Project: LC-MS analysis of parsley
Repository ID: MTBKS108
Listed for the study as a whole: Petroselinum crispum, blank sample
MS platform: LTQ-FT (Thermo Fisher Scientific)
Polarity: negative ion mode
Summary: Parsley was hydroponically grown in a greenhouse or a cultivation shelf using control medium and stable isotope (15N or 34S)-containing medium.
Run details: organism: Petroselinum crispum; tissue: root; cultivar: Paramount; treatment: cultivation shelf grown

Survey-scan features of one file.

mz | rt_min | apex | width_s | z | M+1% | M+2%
345.083 | 34.88 | 1.5e4 | 28 | - | - | -
593.209 | 34.92 | 6.9e4 | 26 | 1 | 27 | -
728.212 | 34.92 | 4.5e4 | 19 | - | - | -
1027.294 | 34.92 | 2.5e4 | 17 | - | - | -
847.288 | 34.92 | 2.2e4 | 21 | 1 | 35 | -
773.214 | 34.92 | 1.2e4 | 21 | 1 | 32 | -
583.203 | 34.95 | 2.4e4 | 50 | - | - | -
429.140 | 34.95 | 1.9e4 | 24 | - | - | -
473.130 | 34.95 | 1.7e4 | 32 | 1 | 21 | -
965.315 | 34.98 | 2.1e4 | 15 | 1 | 33 | -
395.168 | 34.98 | 2.0e4 | 12 | 1 | 18 | -
577.141 | 34.98 | 1.3e4 | 26 | - | - | -
517.156 | 35.05 | 4.7e4 | 30 | 1 | 20 | -
489.161 | 35.05 | 1.6e4 | 26 | 1 | 32 | -
437.166 | 35.05 | 1.4e4 | 17 | 1 | 16 | -
561.146 | 35.13 | 6.9e4 | 16 | 1 | 23 | 4
517.120 | 35.13 | 5.7e4 | 24 | 1 | 21 | -
1083.342 | 35.16 | 6.9e4 | 19 | 1 | 42 | 17
1331.470 | 35.20 | 2.1e4 | 18 | 1 | 69 | 32
495.172 | 35.35 | 3.5e4 | 22 | 1 | 19 | -
476.207 | 35.35 | 3.2e4 | 17 | 1 | 21 | -
579.193 | 35.42 | 1.9e4 | 20 | 1 | 25 | -
661.198 | 35.46 | 4.1e4 | 20 | 1 | 32 | 7
531.172 | 35.46 | 1.6e4 | 37 | 1 | 28 | -
455.097 | 35.49 | 1.2e4 | 26 | 1 | 22 | -
505.193 | 35.53 | 3.1e4 | 42 | 1 | 26 | -
659.240 | 35.53 | 2.4e4 | 20 | 1 | 29 | -
587.256 | 35.53 | 2.2e4 | 15 | 1 | 23 | -
549.125 | 35.53 | 1.5e4 | 27 | - | - | -
527.235 | 35.53 | 1.5e4 | 18 | - | - | -
595.130 | 35.53 | 1.3e4 | 27 | 1 | 28 | -
673.292 | 35.56 | 7.1e4 | 13 | 1 | 31 | 5
455.177 | 35.56 | 1.9e4 | 20 | 1 | 21 | -
901.226 | 35.56 | 1.6e4 | 18 | 1 | 39 | 19
442.157 | 35.60 | 2.9e4 | 18 | 1 | 21 | -
508.204 | 35.60 | 1.8e4 | 16 | 1 | 27 | -
525.219 | 35.60 | 1.4e4 | 25 | - | - | -
523.203 | 35.64 | 4.6e4 | 22 | 1 | 26 | -
361.150 | 35.68 | 3.6e4 | 16 | 1 | 18 | -
619.151 | 35.68 | 3.2e4 | 23 | 1 | 26 | -
519.172 | 35.72 | 2.1e4 | 27 | 1 | 19 | -
787.194 | 35.72 | 1.7e4 | 18 | 1 | 38 | -
547.131 | 35.79 | 6.0e4 | 15 | 1 | 21 | -
529.250 | 35.79 | 3.8e4 | 15 | 1 | 23 | -
521.188 | 35.79 | 1.7e4 | 23 | - | - | -
795.329 | 35.94 | 1.8e4 | 14 | 1 | 39 | -
727.208 | 35.94 | 1.2e4 | 37 | 1 | 39 | -
509.224 | 35.98 | 3.9e4 | 17 | 1 | 20 | -
553.303 | 35.98 | 1.4e4 | 12 | - | - | -
599.309 | 35.98 | 1.2e4 | 13 | - | - | -
967.429 | 36.02 | 2.5e4 | 19 | 1 | 26 | -
407.102 | 36.02 | 1.6e4 | 19 | - | - | -
520.131 | 36.02 | 1.3e4 | 26 | 1 | 29 | -
809.308 | 36.06 | 6.6e4 | 28 | - | - | -
941.351 | 36.06 | 6.2e4 | 19 | 1 | 42 | 11
915.278 | 36.06 | 3.3e4 | 21 | 1 | 46 | -
783.235 | 36.08 | 5.9e4 | 19 | 1 | 33 | 10
873.231 | 36.08 | 2.6e4 | 10 | 1 | 31 | -
893.203 | 36.08 | 1.3e4 | 10 | 1 | 43 | -
705.261 | 36.08 | 1.3e4 | 20 | 1 | 35 | -
591.156 | 36.08 | 1.3e4 | 28 | - | - | -
435.060 | 36.12 | 4.2e4 | 19 | - | - | -
415.088 | 36.12 | 3.9e4 | 28 | - | - | -
741.188 | 36.12 | 3.0e4 | 17 | 1 | 32 | -
751.266 | 36.12 | 1.6e4 | 15 | 1 | 43 | -
647.219 | 36.15 | 2.4e4 | 19 | 1 | 32 | -
531.135 | 36.15 | 2.1e4 | 28 | 1 | 24 | -
525.219 | 36.15 | 1.7e4 | 19 | 1 | 34 | -
939.279 | 36.15 | 1.3e4 | 16 | 1 | 54 | -
633.204 | 36.15 | 1.2e4 | 23 | 1 | 26 | -
810.312 | 36.19 | 2.6e4 | 26 | - | - | -
935.247 | 36.19 | 2.5e4 | 12 | 1 | 64 | -
454.135 | 36.19 | 1.6e4 | 28 | 1 | 24 | -
401.109 | 36.19 | 1.5e4 | 24 | - | - | -
388.088 | 36.19 | 1.4e4 | 30 | - | - | -
989.316 | 36.19 | 1.4e4 | 13 | 1 | 41 | -
655.151 | 36.19 | 1.4e4 | 17 | 1 | 35 | -
563.235 | 36.19 | 1.3e4 | 24 | 1 | 36 | -
735.235 | 36.22 | 5.4e4 | 20 | 1 | 37 | -
619.224 | 36.22 | 4.0e4 | 15 | 1 | 33 | -
497.151 | 36.26 | 7.1e4 | 25 | 1 | 20 | 4
777.339 | 36.26 | 1.5e4 | 13 | 1 | 31 | -
293.124 | 36.29 | 4.6e4 | 17 | 1 | 14 | -
511.203 | 36.29 | 3.3e4 | 17 | 1 | 19 | -
613.177 | 36.33 | 4.1e4 | 20 | 1 | 34 | -
659.183 | 36.33 | 3.1e4 | 22 | 1 | 29 | 7
641.172 | 36.37 | 2.3e4 | 15 | 1 | 32 | -
759.235 | 36.37 | 1.9e4 | 13 | 1 | 31 | -
750.217 | 36.41 | 3.7e4 | 20 | - | - | -
485.178 | 36.52 | 5.3e4 | 16 | 1 | 23 | -
531.183 | 36.52 | 3.0e4 | 12 | 1 | 21 | 7
527.235 | 36.56 | 1.8e4 | 21 | 1 | 28 | -
433.208 | 36.56 | 1.7e4 | 14 | - | - | -
515.141 | 36.60 | 5.2e4 | 27 | 1 | 24 | -
435.060 | 36.60 | 3.8e4 | 18 | 1 | 16 | -
373.150 | 36.60 | 2.7e4 | 16 | 1 | 19 | -
431.120 | 36.60 | 2.0e4 | 20 | 1 | 19 | -
711.235 | 36.60 | 1.9e4 | 16 | 1 | 38 | -
677.229 | 36.64 | 5.0e4 | 18 | 1 | 31 | -
525.219 | 36.64 | 2.0e4 | 16 | 1 | 24 | -
559.240 | 36.67 | 2.2e4 | 20 | 1 | 27 | -
433.172 | 36.67 | 1.3e4 | 15 | 1 | 24 | -
661.198 | 36.71 | 5.9e4 | 18 | 1 | 27 | -
665.230 | 36.71 | 3.6e4 | 18 | 1 | 27 | 5
431.156 | 36.74 | 2.8e4 | 27 | 1 | 25 | -
609.204 | 36.74 | 1.7e4 | 24 | 1 | 30 | -
771.198 | 36.78 | 5.5e4 | 15 | 1 | 34 | 7
505.193 | 36.78 | 2.9e4 | 24 | 1 | 22 | -
605.209 | 36.82 | 2.6e4 | 24 | 1 | 32 | -
361.150 | 36.86 | 2.7e4 | 17 | 1 | 20 | -
729.188 | 36.86 | 1.5e4 | 21 | 1 | 35 | -
609.276 | 36.89 | 1.6e4 | 17 | 1 | 27 | -
379.161 | 36.89 | 1.5e4 | 20 | 1 | 18 | -
603.193 | 36.93 | 6.3e4 | 22 | 1 | 31 | -
399.093 | 36.93 | 1.8e4 | 24 | 1 | 17 | -
707.240 | 36.93 | 1.8e4 | 20 | - | - | -
539.235 | 36.93 | 1.3e4 | 28 | 1 | 32 | -
445.135 | 36.96 | 2.6e4 | 24 | 1 | 25 | -
471.151 | 37.00 | 3.6e4 | 17 | 1 | 22 | -
361.177 | 37.00 | 1.5e4 | 15 | 1 | 22 | -
461.203 | 37.03 | 4.0e4 | 36 | 1 | 22 | -
353.088 | 37.03 | 2.5e4 | 30 | 1 | 20 | -
433.208 | 37.03 | 2.5e4 | 8 | 1 | 34 | -
523.203 | 37.03 | 2.4e4 | 25 | 1 | 24 | 22
524.199 | 37.03 | 2.2e4 | 36 | 1 | 24 | -
467.177 | 37.07 | 3.8e4 | 19 | 1 | 25 | -
515.234 | 37.07 | 1.4e4 | 15 | 1 | 21 | -
405.050 | 37.10 | 3.1e4 | 16 | 1 | 20 | -
453.198 | 37.10 | 2.7e4 | 14 | 1 | 22 | -
587.125 | 37.10 | 1.7e4 | 25 | 1 | 22 | -
433.208 | 37.14 | 3.5e4 | 10 | 1 | 24 | -
639.157 | 37.14 | 1.4e4 | 19 | - | - | -
635.219 | 37.17 | 1.5e4 | 21 | 1 | 26 | -
813.209 | 37.17 | 1.4e4 | 21 | 1 | 45 | -
473.166 | 37.20 | 3.0e4 | 18 | 1 | 19 | -
919.309 | 37.23 | 1.7e4 | 18 | 1 | 38 | -
750.217 | 37.27 | 7.4e4 | 21 | 1 | 19 | -
849.304 | 37.27 | 3.2e4 | 13 | 1 | 41 | -
437.122 | 37.27 | 2.7e4 | 19 | 1 | 17 | 38
823.306 | 37.27 | 1.4e4 | 19 | 1 | 38 | -
530.188 | 37.31 | 6.9e4 | 19 | 1 | 26 | -
535.167 | 37.31 | 2.4e4 | 19 | 1 | 32 | -
473.130 | 37.31 | 2.3e4 | 21 | 1 | 22 | -
499.146 | 37.31 | 1.7e4 | 19 | 1 | 28 | -
757.256 | 37.31 | 1.2e4 | 15 | 1 | 41 | -
565.250 | 37.34 | 5.6e4 | 15 | 1 | 27 | -
861.304 | 37.38 | 2.1e4 | 12 | 1 | 42 | -
747.199 | 37.38 | 1.2e4 | 19 | - | - | -
613.235 | 37.41 | 2.4e4 | 21 | 1 | 27 | -
551.177 | 37.41 | 2.0e4 | 31 | - | - | -
495.208 | 37.41 | 1.5e4 | 35 | 1 | 22 | -
531.136 | 37.48 | 1.4e4 | 25 | 1 | 28 | -
509.151 | 37.51 | 5.6e4 | 25 | 1 | 21 | -
421.165 | 37.51 | 2.0e4 | 18 | 1 | 15 | -
445.135 | 37.51 | 1.9e4 | 29 | - | - | -
379.067 | 37.51 | 1.6e4 | 14 | - | - | -
487.146 | 37.51 | 1.4e4 | 30 | - | - | -
354.102 | 37.55 | 2.3e4 | 14 | 1 | 14 | -
783.268 | 37.58 | 2.5e4 | 14 | 1 | 29 | -
565.214 | 37.58 | 1.4e4 | 19 | 1 | 26 | -
563.235 | 37.61 | 4.9e4 | 17 | 1 | 27 | -
879.333 | 37.61 | 1.8e4 | 13 | 1 | 43 | -
825.322 | 37.61 | 1.7e4 | 13 | 1 | 41 | -
463.219 | 37.61 | 1.5e4 | 23 | 1 | 23 | -
899.302 | 37.65 | 5.9e4 | 15 | 1 | 35 | 10
997.357 | 37.65 | 4.5e4 | 15 | 1 | 53 | 17
485.224 | 37.65 | 2.9e4 | 15 | 1 | 16 | -
821.254 | 37.65 | 1.5e4 | 13 | 1 | 43 | 41
666.241 | 37.69 | 3.0e4 | 20 | 1 | 35 | -
813.209 | 37.69 | 2.4e4 | 18 | 1 | 31 | 10
685.235 | 37.69 | 1.3e4 | 17 | 1 | 31 | -
537.198 | 37.73 | 2.8e4 | 51 | 1 | 27 | -
1121.410 | 37.73 | 2.2e4 | 13 | 1 | 40 | 19
387.166 | 37.73 | 2.0e4 | 18 | 1 | 15 | -
561.183 | 37.73 | 1.5e4 | 26 | 1 | 19 | -
725.194 | 37.80 | 1.9e4 | 16 | 1 | 41 | 15
563.141 | 37.80 | 1.5e4 | 16 | 1 | 37 | -
533.188 | 37.84 | 3.5e4 | 16 | 1 | 25 | -
613.214 | 37.84 | 2.7e4 | 34 | 1 | 27 | -
677.230 | 37.84 | 2.7e4 | 16 | 1 | 28 | -
727.245 | 37.84 | 1.9e4 | 18 | 1 | 33 | -
489.162 | 37.84 | 1.4e4 | 16 | 1 | 20 | -
799.231 | 37.92 | 7.5e4 | 22 | 1 | 39 | 9
505.193 | 37.92 | 4.9e4 | 20 | 1 | 24 | -
525.162 | 37.92 | 3.1e4 | 27 | 1 | 30 | -
603.193 | 37.96 | 2.1e4 | 25 | 1 | 29 | -
565.157 | 37.96 | 1.6e4 | 25 | 1 | 33 | -
629.214 | 37.96 | 1.2e4 | 22 | 1 | 29 | -
1085.373 | 37.99 | 1.8e4 | 25 | 1 | 66 | 23
435.187 | 37.99 | 1.5e4 | 20 | 1 | 24 | -
899.356 | 38.02 | 2.0e4 | 16 | 1 | 48 | -
433.172 | 38.02 | 1.3e4 | 18 | 1 | 28 | -
611.162 | 38.06 | 6.7e4 | 22 | - | - | -
763.230 | 38.14 | 2.1e4 | 18 | 1 | 40 | -
600.193 | 38.18 | 3.3e4 | 51 | 1 | 28 | -
959.342 | 38.18 | 3.1e4 | 14 | 1 | 55 | 12
375.131 | 38.18 | 2.1e4 | 16 | 1 | 18 | -
927.316 | 38.18 | 2.0e4 | 16 | 1 | 55 | -
879.316 | 38.18 | 1.6e4 | 14 | 1 | 39 | -
681.167 | 38.18 | 1.4e4 | 21 | 1 | 33 | -
1121.411 | 38.18 | 1.3e4 | 14 | 1 | 59 | -
1089.384 | 38.21 | 3.9e4 | 16 | 1 | 63 | 20
1041.384 | 38.21 | 2.9e4 | 16 | 1 | 42 | 19
597.182 | 38.21 | 2.5e4 | 25 | 1 | 29 | -
1055.364 | 38.21 | 1.3e4 | 14 | 1 | 61 | -
485.224 | 38.29 | 2.2e4 | 21 | 1 | 24 | -
521.188 | 38.29 | 1.9e4 | 16 | 1 | 25 | -
517.156 | 38.33 | 3.6e4 | 20 | 1 | 26 | -
827.188 | 38.33 | 2.0e4 | 13 | 1 | 41 | -
509.224 | 38.37 | 2.9e4 | 16 | 1 | 30 | -
489.161 | 38.37 | 2.1e4 | 22 | 1 | 23 | -
619.188 | 38.40 | 1.4e4 | 23 | 1 | 29 | -
441.107 | 38.40 | 1.2e4 | 25 | - | - | -
801.210 | 38.44 | 1.9e4 | 16 | 1 | 33 | -
711.214 | 38.44 | 1.6e4 | 22 | 1 | 32 | -
497.224 | 38.51 | 4.7e4 | 70 | - | - | -
327.108 | 38.51 | 3.0e4 | 20 | 1 | 16 | -
315.054 | 38.51 | 2.0e4 | 34 | 1 | 24 | -
617.136 | 38.51 | 1.5e4 | 29 | 1 | 31 | -
747.199 | 38.55 | 3.4e4 | 18 | 1 | 37 | -
649.235 | 38.63 | 2.0e4 | 18 | 1 | 24 | 7
460.128 | 38.67 | 1.6e4 | 14 | - | - | -
757.292 | 38.67 | 1.3e4 | 14 | 1 | 33 | -
499.203 | 38.70 | 3.1e4 | 16 | 1 | 19 | -
699.250 | 38.70 | 2.2e4 | 20 | 1 | 42 | -
674.228 | 38.70 | 1.5e4 | 27 | 1 | 35 | -
679.235 | 38.74 | 4.3e4 | 20 | 1 | 34 | 8
411.133 | 38.74 | 2.8e4 | 29 | 1 | 13 | -
603.157 | 38.78 | 1.3e4 | 23 | 1 | 30 | -
523.203 | 38.81 | 2.4e4 | 23 | 1 | 25 | 10
427.182 | 38.85 | 4.4e4 | 16 | 1 | 22 | -
521.224 | 38.85 | 1.8e4 | 13 | 1 | 32 | -
391.107 | 38.89 | 2.9e4 | 23 | 1 | 24 | -
567.230 | 38.89 | 2.3e4 | 16 | 1 | 19 | -
461.203 | 38.89 | 1.8e4 | 18 | 1 | 21 | -
381.177 | 38.89 | 1.6e4 | 13 | 1 | 17 | -
498.227 | 38.89 | 1.2e4 | 63 | - | - | -
487.146 | 38.93 | 5.4e4 | 25 | 1 | 25 | -
499.146 | 38.93 | 1.7e4 | 25 | 1 | 15 | -
651.156 | 38.97 | 4.9e4 | 16 | 1 | 33 | 6
535.167 | 38.97 | 2.7e4 | 14 | 1 | 28 | -
305.070 | 38.97 | 2.6e4 | 45 | 1 | 14 | -
489.161 | 38.97 | 2.3e4 | 16 | 1 | 24 | -
537.198 | 38.97 | 1.5e4 | 16 | 1 | 35 | -
521.188 | 38.97 | 1.3e4 | 23 | - | - | -
517.156 | 39.04 | 7.2e4 | 18 | 1 | 24 | 3
811.193 | 39.04 | 5.7e4 | 18 | 1 | 38 | 9
727.256 | 39.08 | 1.5e4 | 20 | 1 | 31 | -
579.193 | 39.12 | 1.5e4 | 18 | 1 | 21 | -
463.255 | 39.12 | 1.5e4 | 15 | 1 | 20 | -
593.151 | 39.12 | 1.4e4 | 18 | 1 | 25 | -
633.251 | 39.16 | 5.1e4 | 18 | 1 | 29 | 6
583.203 | 39.16 | 3.1e4 | 22 | 1 | 33 | -
498.162 | 39.19 | 1.2e4 | 22 | 1 | 28 | -
725.156 | 39.26 | 7.0e4 | 15 | 1 | 35 | 7
597.183 | 39.26 | 1.6e4 | 25 | 1 | 33 | -
771.199 | 39.26 | 1.5e4 | 20 | 1 | 35 | -
681.167 | 39.26 | 1.3e4 | 18 | 1 | 28 | -
721.234 | 39.34 | 2.7e4 | 20 | 1 | 39 | -
379.197 | 39.34 | 2.3e4 | 14 | 1 | 17 | -
1391.449 | 39.34 | 1.5e4 | 16 | 1 | 68 | -
505.193 | 39.38 | 6.2e4 | 31 | 1 | 26 | 6
593.209 | 39.38 | 2.8e4 | 39 | 1 | 26 | -
560.144 | 39.42 | 1.3e4 | 30 | 1 | 35 | -
787.267 | 39.46 | 4.1e4 | 19 | 1 | 48 | 9
751.230 | 39.46 | 3.2e4 | 19 | 1 | 36 | -
1163.349 | 39.46 | 1.3e4 | 13 | 1 | 53 | -
1203.417 | 39.50 | 6.8e4 | 12 | 1 | 54 | 24
665.136 | 39.50 | 3.9e4 | 12 | 1 | 27 | -
501.162 | 39.50 | 2.6e4 | 17 | 1 | 31 | -
1159.448 | 39.50 | 1.5e4 | 13 | 1 | 60 | -
598.244 | 39.53 | 1.8e4 | 14 | - | - | -
551.141 | 39.53 | 1.4e4 | 12 | - | - | -
1215.402 | 39.53 | 1.2e4 | 14 | 1 | 61 | -
1277.384 | 39.53 | 1.2e4 | 12 | 1 | 51 | -
513.125 | 39.56 | 7.5e4 | 21 | 1 | 20 | -
467.120 | 39.56 | 4.1e4 | 21 | 1 | 24 | -
779.277 | 39.56 | 2.8e4 | 61 | 1 | 36 | 12
463.219 | 39.56 | 2.4e4 | 21 | 1 | 28 | -
299.060 | 39.56 | 1.7e4 | 30 | - | - | -
526.215 | 39.56 | 1.6e4 | 16 | - | - | -
533.188 | 39.56 | 1.5e4 | 19 | 1 | 31 | -
579.193 | 39.59 | 1.7e4 | 16 | 1 | 43 | -
819.240 | 39.59 | 1.3e4 | 12 | - | - | -
807.255 | 39.62 | 4.5e4 | 18 | 1 | 45 | 10
975.316 | 39.62 | 4.0e4 | 14 | 1 | 47 | 18
447.151 | 39.62 | 2.0e4 | 27 | - | - | -
881.219 | 39.62 | 1.5e4 | 14 | 1 | 42 | -
427.182 | 39.62 | 1.4e4 | 16 | - | - | -
1011.373 | 39.66 | 2.2e4 | 14 | 1 | 43 | -
648.215 | 39.66 | 1.9e4 | 14 | 1 | 27 | -
837.265 | 39.66 | 1.8e4 | 16 | 1 | 36 | -
635.166 | 39.69 | 7.0e4 | 20 | 1 | 27 | 5
1027.369 | 39.69 | 3.4e4 | 13 | 1 | 50 | -
553.178 | 39.69 | 2.3e4 | 31 | - | - | -
1101.333 | 39.69 | 2.3e4 | 13 | 1 | 50 | -
641.209 | 39.69 | 2.1e4 | 18 | 1 | 41 | -
1073.374 | 39.69 | 1.4e4 | 13 | 1 | 48 | -
582.168 | 39.69 | 1.3e4 | 14 | - | - | -
570.183 | 39.73 | 7.1e4 | 20 | 1 | 25 | -
644.147 | 39.73 | 3.5e4 | 22 | 1 | 28 | -
543.165 | 39.73 | 3.2e4 | 20 | 1 | 29 | 23
1089.348 | 39.73 | 3.2e4 | 13 | 1 | 58 | 19
1163.313 | 39.73 | 1.8e4 | 13 | 1 | 64 | -
601.141 | 39.73 | 1.5e4 | 17 | - | - | -
614.180 | 39.73 | 1.4e4 | 23 | - | - | -
690.948 | 39.73 | 1.2e4 | 16 | - | - | -
893.273 | 39.76 | 7.0e4 | 15 | 1 | 48 | -
587.162 | 39.76 | 2.9e4 | 21 | - | - | -
859.325 | 39.76 | 2.9e4 | 15 | 1 | 44 | -
375.145 | 39.76 | 2.3e4 | 18 | 1 | 22 | -
879.294 | 39.76 | 2.2e4 | 17 | 1 | 73 | 16
979.348 | 39.76 | 1.6e4 | 13 | 1 | 49 | -
525.219 | 39.76 | 1.6e4 | 74 | - | - | -
851.282 | 39.76 | 1.3e4 | 17 | 1 | 38 | -
351.130 | 39.80 | 3.0e4 | 19 | 1 | 20 | -
967.239 | 39.80 | 2.3e4 | 15 | 1 | 37 | -
710.194 | 39.80 | 1.9e4 | 18 | 1 | 32 | -
1005.421 | 39.80 | 1.5e4 | 10 | - | - | -
1017.422 | 39.80 | 1.4e4 | 15 | 1 | 36 | -
341.088 | 39.83 | 4.0e4 | 25 | 1 | 17 | -
499.146 | 39.83 | 2.8e4 | 34 | 1 | 23 | -
385.078 | 39.83 | 2.7e4 | 25 | 1 | 19 | -
559.167 | 39.87 | 4.6e4 | 15 | 1 | 18 | -
387.093 | 39.87 | 1.4e4 | 19 | - | - | -
591.193 | 39.90 | 3.5e4 | 23 | 1 | 27 | -
649.235 | 39.90 | 1.4e4 | 21 | - | - | -
727.246 | 39.90 | 1.3e4 | 19 | 1 | 33 | -
543.176 | 39.94 | 2.2e4 | 15 | 1 | 23 | -
567.230 | 39.94 | 1.7e4 | 26 | 1 | 39 | -
811.194 | 39.94 | 1.5e4 | 17 | 1 | 31 | -
883.383 | 39.94 | 1.3e4 | 17 | 1 | 36 | -
1029.363 | 39.94 | 1.3e4 | 15 | 1 | 52 | -
771.235 | 39.97 | 4.5e4 | 15 | 1 | 32 | -
683.240 | 40.01 | 4.6e4 | 15 | 1 | 25 | 11
889.263 | 40.01 | 1.5e4 | 13 | - | - | -
1025.352 | 40.04 | 1.7e4 | 13 | 1 | 52 | -
341.124 | 40.04 | 1.5e4 | 17 | - | - | -
632.220 | 40.04 | 1.3e4 | 17 | - | - | -
487.092 | 40.08 | 4.8e4 | 28 | 1 | 23 | -
567.172 | 40.08 | 3.4e4 | 17 | 1 | 28 | -
597.183 | 40.08 | 3.0e4 | 24 | 1 | 23 | -
389.182 | 40.08 | 2.8e4 | 17 | 1 | 25 | -
533.188 | 40.08 | 2.3e4 | 19 | 1 | 27 | -
501.162 | 40.08 | 2.1e4 | 17 | 1 | 31 | -
455.204 | 40.12 | 2.6e4 | 17 | 1 | 19 | -
481.193 | 40.12 | 2.1e4 | 17 | 1 | 25 | -
1043.342 | 40.12 | 1.7e4 | 11 | 1 | 47 | -
523.204 | 40.15 | 2.9e4 | 17 | 1 | 26 | -
883.324 | 40.15 | 1.5e4 | 13 | 1 | 33 | -
545.188 | 40.19 | 2.0e4 | 20 | - | - | -
801.209 | 40.22 | 3.2e4 | 13 | 1 | 29 | 13
697.234 | 40.26 | 4.7e4 | 18 | 1 | 37 | 6
469.135 | 40.26 | 2.3e4 | 16 | 1 | 24 | -
703.209 | 40.26 | 1.3e4 | 18 | - | - | -
781.146 | 40.30 | 6.1e4 | 16 | 1 | 35 | 9
575.141 | 40.30 | 3.9e4 | 18 | 1 | 30 | -
413.145 | 40.30 | 2.6e4 | 16 | 1 | 17 | -
415.161 | 40.30 | 2.3e4 | 20 | 1 | 20 | -
600.260 | 40.30 | 1.2e4 | 20 | - | - | -
623.198 | 40.34 | 6.6e4 | 22 | 1 | 30 | -
599.162 | 40.34 | 4.9e4 | 18 | 1 | 35 | -
553.156 | 40.34 | 3.6e4 | 18 | 1 | 29 | -
575.198 | 40.34 | 2.3e4 | 21 | 1 | 31 | -
533.151 | 40.38 | 2.8e4 | 18 | 1 | 27 | -
581.188 | 40.38 | 2.0e4 | 20 | 1 | 33 | -
627.250 | 40.38 | 1.9e4 | 18 | 1 | 32 | -
521.061 | 40.41 | 2.0e4 | 18 | 1 | 19 | -
267.087 | 40.45 | 6.6e4 | 9 | - | - | -
503.087 | 40.45 | 2.2e4 | 21 | 1 | 30 | -
683.183 | 40.49 | 2.3e4 | 21 | 1 | 37 | -
385.114 | 40.49 | 1.7e4 | 23 | 1 | 26 | -
581.151 | 40.49 | 1.3e4 | 21 | - | - | -
598.244 | 40.53 | 1.7e4 | 16 | 1 | 38 | -
543.172 | 40.53 | 1.7e4 | 23 | 1 | 37 | -
629.245 | 40.53 | 1.7e4 | 18 | 1 | 30 | -
573.219 | 40.61 | 2.7e4 | 18 | 1 | 37 | -
777.224 | 40.61 | 2.6e4 | 25 | 1 | 45 | -
497.224 | 40.61 | 2.1e4 | 18 | 1 | 24 | -
679.188 | 40.65 | 1.6e4 | 23 | 1 | 37 | -
495.208 | 40.65 | 1.3e4 | 36 | 1 | 25 | -
367.103 | 40.68 | 3.1e4 | 25 | - | - | -
491.050 | 40.68 | 2.6e4 | 16 | 1 | 18 | -
593.188 | 40.68 | 1.8e4 | 27 | 1 | 24 | -
811.157 | 40.72 | 3.2e4 | 18 | 1 | 39 | 9
535.182 | 40.72 | 3.1e4 | 23 | - | - | -
995.268 | 40.72 | 2.1e4 | 16 | 1 | 43 | 18
659.183 | 40.72 | 2.1e4 | 20 | 1 | 36 | -
417.177 | 40.72 | 2.0e4 | 18 | 1 | 22 | -
441.134 | 40.72 | 2.0e4 | 16 | 1 | 20 | -
419.192 | 40.72 | 1.7e4 | 18 | 1 | 20 | -
567.230 | 40.72 | 1.6e4 | 18 | 1 | 32 | -
685.271 | 40.72 | 1.5e4 | 18 | 1 | 35 | -
636.230 | 40.72 | 1.2e4 | 18 | 1 | 32 | -
646.162 | 40.76 | 2.8e4 | 20 | 1 | 30 | -
613.177 | 40.76 | 1.7e4 | 23 | 1 | 53 | -
781.219 | 40.76 | 1.6e4 | 25 | 1 | 32 | -
877.240 | 40.80 | 6.6e4 | 18 | 1 | 41 | 12
695.219 | 40.80 | 3.6e4 | 18 | 1 | 27 | -
683.255 | 40.80 | 2.8e4 | 11 | 1 | 33 | -
